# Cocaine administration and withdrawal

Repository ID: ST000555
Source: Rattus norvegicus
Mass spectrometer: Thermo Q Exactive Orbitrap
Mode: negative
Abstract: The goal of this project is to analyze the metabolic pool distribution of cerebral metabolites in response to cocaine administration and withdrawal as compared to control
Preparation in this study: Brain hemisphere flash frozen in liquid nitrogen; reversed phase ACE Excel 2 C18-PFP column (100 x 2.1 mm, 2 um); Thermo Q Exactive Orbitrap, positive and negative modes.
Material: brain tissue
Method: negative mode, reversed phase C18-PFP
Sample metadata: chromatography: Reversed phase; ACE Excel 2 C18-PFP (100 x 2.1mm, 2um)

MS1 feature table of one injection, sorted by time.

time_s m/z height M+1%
156 265.2 7.7e3 -
156 372.1 6.1e3 -
156 478.2 5.2e3 -
156 592.4 1.0e4 -
156 454.0 6.4e3 -
156 653.2 5.3e3 49
157 436.2 1.5e4 37
157 828.9 1.3e4 61
157 851.1 9.4e3 79
157 455.1 5.9e3 -
157 869.0 1.2e4 77
157 500.3 5.4e3 -
158 751.1 2.4e4 23
158 271.1 1.5e4 15
158 762.0 7.4e3 55
158 214.1 6.7e3 -
158 880.1 6.6e3 66
158 858.8 1.8e4 -
158 610.2 7.2e3 -
158 804.4 5.5e3 -
158 836.9 5.4e3 -
159 755.1 2.7e4 -
159 275.1 1.8e4 -
159 288.2 1.8e4 18
159 194.1 1.0e4 -
159 915.9 7.9e3 -
159 411.2 7.2e3 32
159 444.2 5.9e3 -
159 754.8 1.2e4 -
159 915.3 9.6e3 -
159 123.1 6.6e3 -
159 943.8 5.6e3 91
160 886.5 3.0e4 -
160 793.2 7.9e3 -
160 501.2 5.5e3 -
160 898.2 9.5e3 -
160 909.1 8.9e3 -
160 897.3 6.6e3 -
160 378.2 6.1e3 -
160 417.3 5.3e3 -
161 570.4 8.9e3 -
161 760.9 1.1e4 -
162 933.2 1.3e4 34
162 922.7 8.0e3 62
162 951.4 1.5e4 -
162 562.3 6.4e3 57
162 399.2 5.6e3 -
163 875.2 9.5e3 -
163 271.2 9.2e3 19
163 928.2 5.7e3 45
163 684.1 5.3e3 -
163 916.7 3.0e4 33
163 471.3 1.1e4 50
163 571.3 7.8e3 53
163 468.2 5.7e3 -
163 987.4 5.4e3 -
164 222.7 9.9e3 -
164 965.2 5.3e3 -
164 498.0 1.1e4 24
164 859.2 7.1e3 76
164 861.2 6.8e3 -
164 538.1 6.1e3 -
164 439.3 5.4e3 -
164 814.9 3.3e4 58
164 436.1 1.9e4 30
164 801.9 1.7e4 -
164 837.2 1.6e4 76
164 828.8 1.3e4 52
164 814.2 7.0e3 -
164 996.5 7.0e3 93
164 851.2 6.6e3 51
164 873.2 5.3e3 -
165 588.0 8.9e3 48
165 355.1 8.6e3 -
165 304.1 7.5e3 -
165 520.2 1.0e4 50
165 781.2 9.7e3 48
165 286.2 7.4e3 -
165 903.6 6.4e3 -
165 656.0 6.2e3 -
165 655.2 5.3e3 -
166 242.2 1.8e4 23
166 378.1 1.4e4 -
166 780.6 1.2e4 47
166 712.0 7.0e3 56
166 666.6 5.7e3 -
166 922.2 2.4e4 76
166 823.2 2.2e4 68
166 230.2 1.4e4 21
166 800.3 1.2e4 -
166 380.2 1.1e4 33
166 822.5 8.2e3 -
166 229.2 7.3e3 -
166 847.2 7.0e3 70
166 372.3 6.6e3 -
166 631.3 5.8e3 -
166 920.8 5.7e3 -
167 823.4 2.2e4 69
167 845.2 1.1e4 72
167 462.1 6.8e3 -
167 207.0 6.4e3 -
167 867.2 6.1e3 71
167 794.5 5.3e3 -
167 969.1 9.8e3 74
167 425.2 5.8e3 -
168 323.2 6.6e3 -
168 305.1 1.1e4 -
168 838.6 7.1e3 78
168 862.2 6.2e3 -
168 377.2 6.0e3 -
169 410.3 3.0e4 21
169 736.2 7.0e3 -
169 413.3 7.0e3 -
170 996.9 7.9e3 53
170 265.1 7.2e3 -
170 758.2 7.0e3 -
170 862.7 5.3e3 -
170 263.1 1.8e4 18
170 379.2 1.4e4 -
170 492.4 9.4e3 -
170 761.6 8.2e3 -
170 229.2 7.8e3 -
170 492.9 6.2e3 -
171 923.4 8.0e3 -
171 606.6 6.6e3 -
171 359.2 6.5e3 -
171 747.1 5.7e3 -
171 515.4 9.3e3 28
171 939.5 9.2e3 -
171 574.1 8.7e3 53
171 794.1 6.5e3 -
171 952.9 6.4e3 -
171 887.3 5.9e3 50
172 522.1 8.2e3 -
172 511.3 5.7e3 -
172 162.1 7.9e3 -
172 544.1 6.9e3 -
173 206.1 2.9e4 -
173 699.1 1.4e4 31
173 350.2 8.8e3 28
173 543.3 8.7e3 -
173 465.2 8.1e3 -
173 340.2 7.8e3 -
173 786.0 7.6e3 -
173 721.1 7.2e3 -
173 853.3 5.4e3 -
174 336.1 2.5e4 19
174 441.2 1.5e4 -
174 870.1 8.5e3 -
174 916.2 8.0e3 -
174 856.6 7.2e3 -
174 859.1 2.7e4 -
174 330.0 1.6e4 -
174 863.0 1.5e4 -
174 641.0 1.4e4 -
174 494.9 1.3e4 36
174 475.3 1.2e4 -
174 905.1 1.2e4 45
174 750.8 1.2e4 -
174 595.7 9.8e3 -
174 660.1 9.3e3 -
174 318.2 9.2e3 -
174 437.1 9.2e3 -
174 267.2 8.1e3 -
174 749.6 7.0e3 -
174 951.9 6.5e3 -
174 645.0 6.4e3 48
174 998.1 5.9e3 -
174 940.8 5.4e3 -
174 519.1 5.4e3 -
174 999.6 5.3e3 -
174 841.0 3.2e4 57
174 843.0 2.6e4 -
174 328.3 2.3e4 20
174 894.4 2.2e4 -
174 750.3 1.6e4 -
174 840.0 1.4e4 -
174 456.3 1.2e4 40
174 424.1 9.0e3 -
174 718.0 8.9e3 -
174 692.1 8.4e3 46
174 121.0 8.2e3 -
174 788.5 8.1e3 -
174 763.7 7.7e3 -
174 930.4 7.7e3 52
174 240.1 7.1e3 -
174 428.3 7.0e3 -
174 319.2 6.7e3 -
174 962.7 5.6e3 -
174 891.7 5.3e3 -
174 833.5 5.3e3 -
174 491.3 5.3e3 -
174 341.2 5.2e3 -
175 641.9 2.5e4 49
175 894.8 1.7e4 38
175 857.0 1.6e4 -
175 826.2 1.4e4 -
175 734.4 1.2e4 -
175 920.3 1.0e4 -
175 439.1 1.0e4 -
175 668.3 9.2e3 -
175 355.2 8.9e3 -
175 634.3 8.9e3 -
175 455.1 7.8e3 -
175 877.8 7.7e3 -
175 504.1 7.5e3 -
175 387.5 7.4e3 -
175 458.2 7.0e3 -
175 929.8 5.9e3 -
175 155.0 5.8e3 -
175 97.0 5.7e3 -
175 286.3 5.4e3 -
175 356.3 5.3e3 -
175 748.7 3.1e4 -
175 922.5 2.7e4 -
175 640.0 2.7e4 -
175 258.2 2.2e4 14
175 183.1 2.1e4 -
175 849.8 1.9e4 45
175 860.7 1.8e4 -
175 438.2 1.7e4 -
175 847.7 1.3e4 74
175 479.3 1.3e4 47
175 637.9 1.2e4 -
175 779.6 1.1e4 -
175 786.4 1.1e4 -
175 518.2 1.0e4 -
175 958.6 1.0e4 87
175 734.8 9.8e3 -
175 654.1 9.8e3 -
175 444.9 9.5e3 -
175 178.1 8.8e3 -
175 577.9 8.8e3 40
175 981.6 8.2e3 -
175 854.9 7.8e3 -
175 383.2 7.8e3 -
175 213.1 7.4e3 -
175 987.4 7.3e3 -
175 435.2 7.2e3 -
175 486.1 7.0e3 -
175 915.1 6.8e3 -
175 864.9 6.8e3 -
175 980.3 5.9e3 -
175 494.2 5.8e3 -
175 332.1 5.7e3 -
175 651.3 5.6e3 -
175 476.3 5.6e3 -
175 974.4 5.5e3 -
175 807.1 5.4e3 -
175 912.9 5.3e3 90
175 693.0 5.3e3 -
175 910.0 5.3e3 -
176 560.3 3.1e4 -
176 558.9 1.4e4 -
176 558.1 1.3e4 -
176 781.7 1.2e4 -
176 844.0 1.1e4 60
176 802.0 1.1e4 44
176 665.3 9.2e3 -
176 586.0 9.1e3 40
176 758.1 8.3e3 -
176 165.1 7.6e3 -
176 865.9 7.4e3 83
176 982.3 6.7e3 78
176 535.3 6.5e3 -
176 662.0 6.3e3 -
176 930.8 6.3e3 -
176 979.1 5.7e3 -
176 613.2 5.5e3 -
176 314.2 5.2e3 -
176 690.4 5.2e3 -
176 900.0 3.5e4 34
176 446.0 3.2e4 -
176 583.1 2.9e4 18
176 581.1 2.3e4 33
176 202.1 1.9e4 -
176 466.2 1.2e4 -
176 272.1 1.1e4 23
176 780.8 1.0e4 -
176 834.9 9.4e3 -
176 964.0 9.0e3 49
176 425.1 6.9e3 -
176 827.3 6.7e3 -
176 653.2 6.6e3 -
176 830.8 6.3e3 -
176 665.1 5.9e3 -
176 783.1 3.3e4 -
176 270.0 3.1e4 -
176 605.2 1.5e4 -
176 731.8 1.2e4 41
176 628.1 1.2e4 41
176 293.2 9.0e3 29
176 988.7 8.6e3 87
176 785.2 7.7e3 -
176 804.2 6.4e3 -
176 885.6 5.9e3 -
177 733.3 1.1e4 -
177 457.9 9.5e3 -
177 630.3 7.0e3 -
177 773.7 5.4e3 -
177 747.2 1.8e4 -
177 966.0 5.6e3 88
178 786.0 8.7e3 -
178 910.6 6.7e3 48
178 729.1 6.3e3 -
179 382.0 2.1e4 -
179 746.2 1.8e4 -
179 666.9 9.0e3 -
179 767.0 8.2e3 40
179 559.3 8.0e3 -
179 384.0 7.4e3 -
179 603.0 6.9e3 -
179 603.9 6.3e3 -
179 882.6 6.1e3 -
179 909.5 5.3e3 -
179 765.0 1.0e4 58
180 777.1 1.5e4 50
180 642.4 7.2e3 -
180 789.0 6.3e3 64
180 442.2 5.7e3 -
180 737.9 3.0e4 33
180 735.3 1.1e4 -
180 557.1 8.5e3 -
180 758.2 7.8e3 -
180 716.1 7.6e3 -
180 796.1 5.9e3 -
181 893.0 1.7e4 -
181 759.2 1.1e4 49
181 770.4 9.6e3 66
181 892.2 9.3e3 -
181 574.0 8.3e3 37
181 668.6 8.1e3 -
181 750.2 3.4e4 -
181 241.1 1.7e4 -
181 287.1 1.6e4 22
181 271.2 1.6e4 -
181 775.2 1.5e4 47
181 242.2 9.6e3 -
181 848.8 7.6e3 52
181 903.6 7.4e3 86
181 411.2 6.8e3 -
181 574.1 5.6e3 55
181 350.1 2.5e4 28
181 377.2 2.5e4 16
181 726.1 1.7e4 58
181 397.1 1.5e4 -
181 528.3 1.1e4 -
181 794.9 1.0e4 -
181 820.5 7.5e3 -
181 472.3 7.1e3 -
181 847.0 6.8e3 -
181 473.2 6.3e3 -
181 848.2 6.0e3 -
181 871.1 5.5e3 55
182 465.1 1.3e4 32
182 921.8 1.1e4 -
182 817.1 6.4e3 51
182 253.1 1.6e4 -
182 921.1 9.9e3 -
182 481.1 8.5e3 -
182 961.3 8.4e3 -
182 338.3 6.4e3 -
182 994.2 5.7e3 -
183 185.0 6.4e3 -
183 827.2 7.6e3 -
184 241.1 1.8e4 -
184 880.1 3.0e4 31
184 373.0 2.3e4 23
184 971.8 9.6e3 -
184 891.0 8.3e3 -
184 395.0 7.0e3 -
184 746.5 5.7e3 -
185 971.1 3.0e4 21
185 283.1 2.8e4 23
185 981.2 2.0e4 51
185 471.3 8.3e3 -
185 442.2 8.0e3 -
185 224.0 7.3e3 -
186 988.9 9.3e3 58
186 944.3 7.5e3 54
186 656.3 5.4e3 48
186 739.3 8.2e3 55
187 814.0 6.1e3 -
187 472.3 5.8e3 -
187 815.1 5.2e3 -
187 961.7 6.3e3 57
188 802.9 1.6e4 38
188 991.4 5.9e3 -
188 818.5 5.7e3 -
188 322.1 1.0e4 -
188 795.8 8.9e3 -
188 364.1 7.8e3 -
188 758.1 7.1e3 -
188 629.0 7.0e3 -
188 300.2 6.9e3 -
188 791.2 6.7e3 -
188 491.2 6.5e3 -
188 790.0 6.5e3 -
188 959.7 5.6e3 -
188 619.4 3.2e4 44
